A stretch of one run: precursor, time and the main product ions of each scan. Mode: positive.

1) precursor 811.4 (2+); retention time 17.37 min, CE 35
666.2 (134), 680.3 (560), 681.4 (34), 722.7 (124), 723.4 (37), 728.2 (62), 736.4 (154), 737.0 (999), 788.4 (197), 793.5 (77), 1065.5 (36), 1066.4 (53), 1164.5 (85), 1165.6 (135), 1166.5 (67), 1222.6 (75)

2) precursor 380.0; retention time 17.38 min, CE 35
311.9 (999)

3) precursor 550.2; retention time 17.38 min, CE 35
238.9 (303), 254.1 (271), 267.2 (225), 304.1 (360), 312.1 (246), 313.6 (306), 320.2 (400), 370.2 (319), 373.3 (399), 374.5 (290), 377.2 (298), 378.7 (405), 387.9 (999), 395.6 (275), 399.9 (450), 403.1 (374), 423.0 (242), 443.7 (281), 445.3 (257), 468.1 (268), 470.4 (326), 476.2 (292), 482.9 (285), 485.7 (273), 488.5 (465), 489.3 (429), 492.9 (507), 497.2 (234), 506.5 (245), 513.5 (818), 531.0 (259), 532.1 (798), 533.5 (244), 538.4 (375), 540.2 (370), 541.3 (387)

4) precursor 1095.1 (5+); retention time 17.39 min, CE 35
482.0 (39), 597.8 (61), 598.6 (58), 740.1 (34), 857.9 (48), 912.3 (38), 980.7 (92), 1016.1 (35), 1047.1 (40), 1068.8 (69), 1072.3 (49), 1079.2 (52), 1217.9 (35), 1267.5 (34), 1272.6 (74), 1280.6 (59), 1290.4 (115), 1293.0 (43), 1293.9 (69), 1298.2 (37), 1304.5 (120), 1315.8 (56), 1322.4 (44), 1331.1 (82), 1333.2 (79), 1335.6 (278), 1339.5 (59), 1340.2 (999), 1420.8 (155), 1426.5 (520), 1427.2 (389), 1454.1 (83), 1459.6 (284), 1460.4 (70), 1462.0 (34), 1940.0 (81)

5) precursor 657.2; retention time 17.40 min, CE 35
333.1 (999), 441.2 (144), 495.0 (473)

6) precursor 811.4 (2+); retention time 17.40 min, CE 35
308.3 (43), 439.2 (31), 456.2 (35), 666.1 (259), 679.8 (471), 680.5 (520), 722.6 (232), 723.5 (36), 727.7 (84), 736.3 (997), 737.0 (999), 788.1 (300), 788.8 (71), 792.7 (57), 793.6 (121), 801.7 (48), 994.4 (60), 1065.4 (118), 1066.5 (70), 1164.5 (257), 1165.5 (193), 1166.6 (51), 1221.5 (113), 1222.5 (89), 1223.5 (31)

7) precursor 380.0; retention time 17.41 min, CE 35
311.9 (999)

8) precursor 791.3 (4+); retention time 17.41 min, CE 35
750.0 (50), 755.7 (55), 756.9 (66), 763.9 (73), 766.3 (74), 768.0 (63), 769.0 (58), 771.1 (295), 772.5 (91), 775.4 (999), 941.9 (68), 945.3 (55), 950.7 (95), 951.6 (248), 954.5 (62), 957.2 (60), 958.2 (64), 963.6 (195), 964.3 (91), 973.3 (62), 979.5 (83), 985.0 (59), 986.0 (94), 989.4 (107), 995.4 (58), 998.2 (49), 1000.1 (119), 1000.8 (216), 1001.6 (62), 1003.3 (77), 1004.6 (53), 1005.6 (84), 1006.5 (158), 1007.3 (91), 1010.7 (208), 1011.4 (65)

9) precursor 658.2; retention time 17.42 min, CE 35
333.1 (812), 334.1 (999), 441.1 (210), 442.3 (232), 482.3 (31), 495.1 (367), 496.0 (647), 640.5 (55)

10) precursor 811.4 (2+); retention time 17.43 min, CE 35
666.5 (181), 680.2 (450), 680.9 (205), 722.8 (145), 723.5 (46), 728.0 (82), 736.8 (999), 737.4 (298), 788.5 (187), 793.7 (106), 802.1 (34), 995.4 (37), 1065.5 (41), 1066.5 (51), 1164.5 (97), 1165.5 (175), 1166.5 (60), 1221.8 (38), 1222.6 (83)

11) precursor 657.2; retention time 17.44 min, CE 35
333.1 (999), 441.1 (160), 481.2 (33), 495.0 (535)

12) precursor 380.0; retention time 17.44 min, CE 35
311.9 (999)

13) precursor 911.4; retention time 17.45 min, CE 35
581.6 (199), 588.2 (393), 594.2 (251), 651.1 (707), 695.4 (406), 749.0 (999), 785.5 (226), 890.5 (686), 893.2 (375)

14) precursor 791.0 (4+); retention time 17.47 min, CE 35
739.5 (48), 748.5 (53), 754.0 (41), 756.8 (47), 758.6 (40), 759.4 (73), 761.2 (78), 765.4 (48), 768.7 (69), 771.0 (322), 772.3 (102), 773.6 (53), 775.3 (999), 778.4 (60), 780.0 (44), 942.4 (39), 945.6 (98), 951.3 (258), 954.7 (44), 957.6 (65), 958.7 (67), 963.6 (291), 969.7 (41), 973.2 (62), 975.9 (41), 978.7 (46), 979.4 (208), 985.1 (39), 989.3 (95), 994.4 (106), 998.3 (107), 1000.4 (355), 1001.2 (77), 1006.0 (141), 1006.9 (52), 1010.8 (155)

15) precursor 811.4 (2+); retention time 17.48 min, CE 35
666.2 (162), 666.9 (38), 679.9 (190), 680.5 (501), 722.8 (153), 723.4 (57), 728.1 (61), 736.5 (353), 737.2 (999), 788.5 (284), 793.3 (40), 794.0 (106), 801.9 (49), 995.5 (45), 1065.4 (46), 1066.4 (91), 1164.5 (99), 1165.5 (175), 1166.5 (59), 1221.8 (51), 1222.6 (91), 1223.5 (33)

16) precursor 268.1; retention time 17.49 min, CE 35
222.2 (999), 249.9 (707)

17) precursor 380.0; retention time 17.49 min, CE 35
311.3 (143), 312.0 (999)

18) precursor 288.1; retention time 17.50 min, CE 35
95.2 (430), 112.2 (999), 138.1 (437), 177.1 (972), 270.2 (504)

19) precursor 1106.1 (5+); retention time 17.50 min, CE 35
491.0 (46), 598.0 (133), 740.8 (43), 980.6 (62), 1077.8 (84), 1079.6 (67), 1080.8 (49), 1083.2 (68), 1286.1 (44), 1302.4 (67), 1304.2 (59), 1311.1 (112), 1311.8 (74), 1312.7 (44), 1318.1 (150), 1321.6 (49), 1336.1 (53), 1342.7 (54), 1345.0 (45), 1347.2 (112), 1349.6 (339), 1353.4 (141), 1354.1 (999), 1439.5 (161), 1445.1 (701), 1446.0 (124), 1463.5 (72), 1472.4 (55), 1478.0 (309), 1478.7 (229), 1480.1 (61), 1749.2 (78), 1855.1 (45), 1862.9 (78), 1897.8 (66), 1899.0 (150)

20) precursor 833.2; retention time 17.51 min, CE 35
332.1 (90), 347.1 (999), 509.0 (490), 670.5 (74), 671.1 (236)

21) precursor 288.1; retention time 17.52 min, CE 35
95.2 (373), 112.2 (999), 138.2 (378), 145.2 (35), 177.1 (978), 270.2 (514)

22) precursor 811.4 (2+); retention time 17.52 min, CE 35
666.1 (99), 666.9 (43), 680.3 (485), 722.8 (119), 723.5 (47), 728.2 (53), 736.9 (999), 788.2 (114), 788.8 (53), 793.5 (95), 1065.5 (41), 1066.5 (56), 1164.6 (65), 1165.5 (151), 1166.5 (38), 1221.6 (32), 1222.5 (67)

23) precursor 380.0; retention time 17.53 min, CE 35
311.9 (999)

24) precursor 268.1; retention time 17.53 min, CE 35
222.0 (999), 249.9 (727)

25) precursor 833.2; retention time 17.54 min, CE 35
332.1 (112), 347.1 (999), 509.1 (413), 670.9 (292)

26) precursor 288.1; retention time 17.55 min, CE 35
95.3 (427), 112.2 (999), 138.2 (438), 145.2 (32), 177.1 (886), 270.2 (528)

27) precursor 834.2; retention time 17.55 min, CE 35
332.1 (185), 333.2 (72), 347.1 (999), 348.2 (990), 509.1 (425), 510.1 (563), 670.7 (65), 672.0 (386), 673.3 (35), 696.1 (53), 728.1 (31), 752.4 (81), 769.3 (32), 793.7 (114), 802.5 (159), 816.8 (57)

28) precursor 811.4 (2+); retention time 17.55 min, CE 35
665.7 (52), 666.5 (134), 680.2 (486), 680.9 (200), 722.7 (138), 723.4 (65), 728.5 (49), 736.8 (999), 737.4 (296), 788.5 (236), 793.6 (84), 802.0 (43), 995.4 (31), 1065.5 (40), 1066.5 (57), 1164.5 (81), 1165.5 (189), 1166.7 (38), 1221.6 (38), 1222.6 (82)

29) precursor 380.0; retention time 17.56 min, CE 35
311.9 (999)

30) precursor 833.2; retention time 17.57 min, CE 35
332.0 (121), 347.1 (999), 509.0 (397), 670.9 (289)

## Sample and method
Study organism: Spinacia oleracea
Acquired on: LTQ-FT (Thermo Fisher Scientific)
This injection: organism: Spinacia oleracea; cultivar: Kurohaminstarland; tissue: leaf
Project: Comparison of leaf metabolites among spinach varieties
